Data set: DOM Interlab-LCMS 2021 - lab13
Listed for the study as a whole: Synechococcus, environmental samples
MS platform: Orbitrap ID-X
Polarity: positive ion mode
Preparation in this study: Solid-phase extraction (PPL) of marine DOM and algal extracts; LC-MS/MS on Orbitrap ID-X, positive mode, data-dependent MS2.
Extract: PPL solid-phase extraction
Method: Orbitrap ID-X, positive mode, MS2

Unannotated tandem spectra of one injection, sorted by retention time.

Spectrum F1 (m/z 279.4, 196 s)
very strong, over 50%: 279.4 279.4. strong, 20 to 50%: 219.3 261.4. medium, 5 to 20%: 149.2 233.4 247.4 279.4. weak, up to 5%: 57.1 85.0 172.1 173.5 188.3 201.2 201.3 216.3 217.3 219.3 234.2 234.3 243.4 262.4.

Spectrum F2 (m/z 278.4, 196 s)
very strong, over 50%: 278.4. strong, 20 to 50%: 278.5. medium, 5 to 20%: 83.1 128.2 201.2 219.3 228.3 261.4 278.4 278.5. weak, up to 5%: 110.2 149.2 155.2 160.3 166.3 210.3 214.1 214.2 218.3 233.4 246.4 260.4.

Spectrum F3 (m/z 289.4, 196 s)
very strong, over 50%: 289.4. strong, 20 to 50%: 138.2 289.4 289.4. medium, 5 to 20%: 57.1 144.2 168.2 171.3 186.3 231.3 271.3 289.5 289.5 289.5. weak, up to 5%: 84.1 126.2 146.9 146.9 175.1 238.1 249.1 271.4.

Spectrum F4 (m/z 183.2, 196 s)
very strong, over 50%: 114.1 132.1. strong, 20 to 50%: 73.0. medium, 5 to 20%: 57.0 91.0 95.2 119.1 123.2 142.1 155.1 160.1 183.3. weak, up to 5%: 67.1 81.2 93.2 105.2 109.2 127.2 137.2 151.2 165.3 183.3.

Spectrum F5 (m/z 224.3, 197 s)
very strong, over 50%: 93.2 114.1 142.1 224.4 224.4. strong, 20 to 50%: 121.2 160.1 165.2. medium, 5 to 20%: 57.0 58.1 60.1 79.1 91.1 98.1 119.2 132.1 150.3 156.1 206.3 224.3. weak, up to 5%: 73.0 201.2.

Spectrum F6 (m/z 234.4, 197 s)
very strong, over 50%: 234.4. strong, 20 to 50%: 110.2 128.2 152.2 202.3 234.3. medium, 5 to 20%: 72.1 74.1 83.1 86.1 111.2 114.2 116.2 160.3 170.2 171.1 189.1 194.1 212.2 234.4. weak, up to 5%: 108.1 114.1.

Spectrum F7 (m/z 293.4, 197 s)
very strong, over 50%: 293.4. strong, 20 to 50%: 293.4. medium, 5 to 20%: 96.2 247.4 275.4 275.4 276.4 276.4 293.5. weak, up to 5%: 132.1 146.9 146.9 149.2 173.3 233.4 247.4 248.3 248.4 248.4 276.4.

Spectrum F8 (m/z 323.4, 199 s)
very strong, over 50%: 323.4. strong, 20 to 50%: 287.4 305.4 323.5. medium, 5 to 20%: 173.5 255.3 263.4 273.4 291.4 305.5 323.5. weak, up to 5%: 98.9 121.1 245.3 261.4 277.4 291.4 306.4.

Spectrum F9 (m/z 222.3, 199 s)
very strong, over 50%: 222.3 222.4. strong, 20 to 50%: 58.1 91.1 105.2 222.4. medium, 5 to 20%: 112.1 119.2 135.2 140.1 148.2 162.3 163.2 176.3 178.3 178.3 190.3 204.3 222.3. weak, up to 5%: 130.2 158.1 222.3.

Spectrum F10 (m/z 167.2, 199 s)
very strong, over 50%: 85.0. strong, 20 to 50%: 103.1. medium, 5 to 20%: 57.0 57.1 79.1 93.2 107.2 121.1 126.1 139.2 144.1 149.2 149.2 167.2. weak, up to 5%: 55.1 95.1 107.2 109.2 125.2 149.2 167.2 167.3.

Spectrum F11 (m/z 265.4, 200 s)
very strong, over 50%: 229.3 247.4 265.4 265.4. medium, 5 to 20%: 173.5 201.3 203.3 219.3 221.3 233.3 247.4 265.5. weak, up to 5%: 71.9 121.2 156.1 173.1 186.3 188.3 191.2 248.3.

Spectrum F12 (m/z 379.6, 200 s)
very strong, over 50%: 232.3 250.3. strong, 20 to 50%: 379.5. medium, 5 to 20%: 71.2 105.1 173.5 233.3 251.3 361.5 379.6 379.6. weak, up to 5%: 178.2 232.3 232.3 283.5 334.5 347.5 361.5 362.5.

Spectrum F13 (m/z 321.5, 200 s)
very strong, over 50%: 321.5. strong, 20 to 50%: 321.5. medium, 5 to 20%: 259.4 289.4 303.4 321.4. weak, up to 5%: 76.1 82.1 146.9 146.9 147.2 173.5 201.8 230.3 247.1 275.4 277.4 281.4 285.4 304.5 305.4 321.5.

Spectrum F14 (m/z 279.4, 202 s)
very strong, over 50%: 219.3 279.4. strong, 20 to 50%: 279.4. medium, 5 to 20%: 149.2 247.4 261.4 279.4. weak, up to 5%: 57.1 83.1 172.1 173.5 201.2 216.1 219.3 219.3 229.3 233.4 234.2 234.3 235.4 261.3 262.4.

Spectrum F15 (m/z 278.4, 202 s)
very strong, over 50%: 278.4. strong, 20 to 50%: 278.5. medium, 5 to 20%: 128.2 201.2 218.3 219.3 228.3 278.4 278.5. weak, up to 5%: 83.1 84.1 110.2 149.2 166.3 173.1 173.5 192.2 204.3 210.3 214.1 246.4 260.4.

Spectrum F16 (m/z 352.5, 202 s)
very strong, over 50%: 325.5 335.5. strong, 20 to 50%: 146.9 155.2 173.5 182.3 219.3 249.1 276.4 290.4 292.4 307.5 308.4 309.5 318.4 321.4 335.5 336.4 336.5. medium, 5 to 20%: 146.8 174.0 343.8.

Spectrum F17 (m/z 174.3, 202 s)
very strong, over 50%: 93.2 139.2 157.2. strong, 20 to 50%: 79.1 97.2 111.2. medium, 5 to 20%: 114.2 121.2. weak, up to 5%: 69.1 91.1 95.1 95.2 174.3 174.3.

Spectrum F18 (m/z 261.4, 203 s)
very strong, over 50%: 86.2 132.2. strong, 20 to 50%: 84.1 261.4. medium, 5 to 20%: 130.2 173.5 198.3 243.4 244.4 261.4 261.4. weak, up to 5%: 86.1 102.2 142.2 215.3 261.3.

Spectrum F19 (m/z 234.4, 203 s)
very strong, over 50%: 234.4. medium, 5 to 20%: 110.2 128.2 174.3 175.3 194.1 202.3 202.3 234.3 234.4. weak, up to 5%: 72.1 74.1 86.1 114.1 114.2 116.2 132.2 152.2 158.2 171.1 189.1 212.2.

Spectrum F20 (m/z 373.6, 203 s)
very strong, over 50%: 373.6. strong, 20 to 50%: 285.4. medium, 5 to 20%: 286.4 321.4 339.4 358.5 373.5 373.5. weak, up to 5%: 146.8 146.8 146.9 147.2 158.2 173.5 244.3 265.3 275.4 293.4 311.4 339.4 357.5 373.5.

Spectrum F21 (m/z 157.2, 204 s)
very strong, over 50%: 79.1 93.2 97.2 139.2. strong, 20 to 50%: 111.2 121.2. medium, 5 to 20%: 55.1 67.1 69.1 91.1 95.1 157.2. weak, up to 5%: 53.1 55.1 81.1 95.2 105.1.

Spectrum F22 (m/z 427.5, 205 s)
very strong, over 50%: 427.5. strong, 20 to 50%: 269.4 271.4. medium, 5 to 20%: 111.2 129.2 270.4 299.4. weak, up to 5%: 71.2 85.2 101.2 115.2 147.2 197.3 212.3 244.3 269.5 285.4 300.4 393.5 393.5 411.5 427.6.

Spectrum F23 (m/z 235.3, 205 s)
very strong, over 50%: 158.2 175.3. strong, 20 to 50%: 130.2 132.2 235.3. medium, 5 to 20%: 157.2 194.1 217.3 218.3 235.4 235.4. weak, up to 5%: 94.2 171.1 186.2.

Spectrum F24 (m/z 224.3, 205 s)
very strong, over 50%: 114.1 142.1 224.4. strong, 20 to 50%: 93.2 160.1 165.2 224.4. medium, 5 to 20%: 57.0 58.1 73.0 79.1 91.1 98.1 121.2 132.1 137.2 138.1 156.1 206.2 206.3 224.3. weak, up to 5%: 224.3.

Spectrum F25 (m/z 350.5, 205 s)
very strong, over 50%: 325.5. strong, 20 to 50%: 167.2 184.3 212.3 307.5. medium, 5 to 20%: 173.5 195.3 222.3 296.5 308.5 321.4 326.5 335.5 335.5 336.4 336.5. weak, up to 5%: 249.1 267.2.

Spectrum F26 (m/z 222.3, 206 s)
very strong, over 50%: 222.3. strong, 20 to 50%: 91.1 176.3 204.3 222.4 222.4. medium, 5 to 20%: 58.1 105.2 112.1 119.2 130.2 135.2 147.2 148.2 161.2 162.3 163.2 178.3 190.3. weak, up to 5%: 118.2 140.1 158.1.

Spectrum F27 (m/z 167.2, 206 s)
very strong, over 50%: 85.0. strong, 20 to 50%: 103.1. medium, 5 to 20%: 57.0 79.1 107.2 121.1 149.2 167.2 167.2 167.3. weak, up to 5%: 57.1 75.1 81.2 93.2 95.1 109.2 121.2 126.1 139.2 144.1 149.2 149.2.

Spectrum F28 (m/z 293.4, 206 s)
very strong, over 50%: 293.4. strong, 20 to 50%: 275.4. medium, 5 to 20%: 247.4 275.4 276.4 293.4 293.5. weak, up to 5%: 132.1 136.2 146.8 149.2 165.2 167.2 205.3 212.2 231.4 247.4 248.4 249.2 257.4 276.4 293.2.

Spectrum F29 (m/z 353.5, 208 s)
very strong, over 50%: 353.5. strong, 20 to 50%: 325.5. medium, 5 to 20%: 167.2 184.3 212.3 307.5 321.4 353.5 353.6. weak, up to 5%: 85.1 173.5 194.3 245.1 267.2 290.4 308.5 335.5 335.5 336.4.

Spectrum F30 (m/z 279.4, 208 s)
very strong, over 50%: 279.4. strong, 20 to 50%: 219.3 279.4. medium, 5 to 20%: 149.2 201.2 247.4 261.4 279.4. weak, up to 5%: 57.1 59.1 113.2 127.2 172.1 173.5 179.3 216.1 219.3 233.4 234.3 261.3 262.4 279.5.
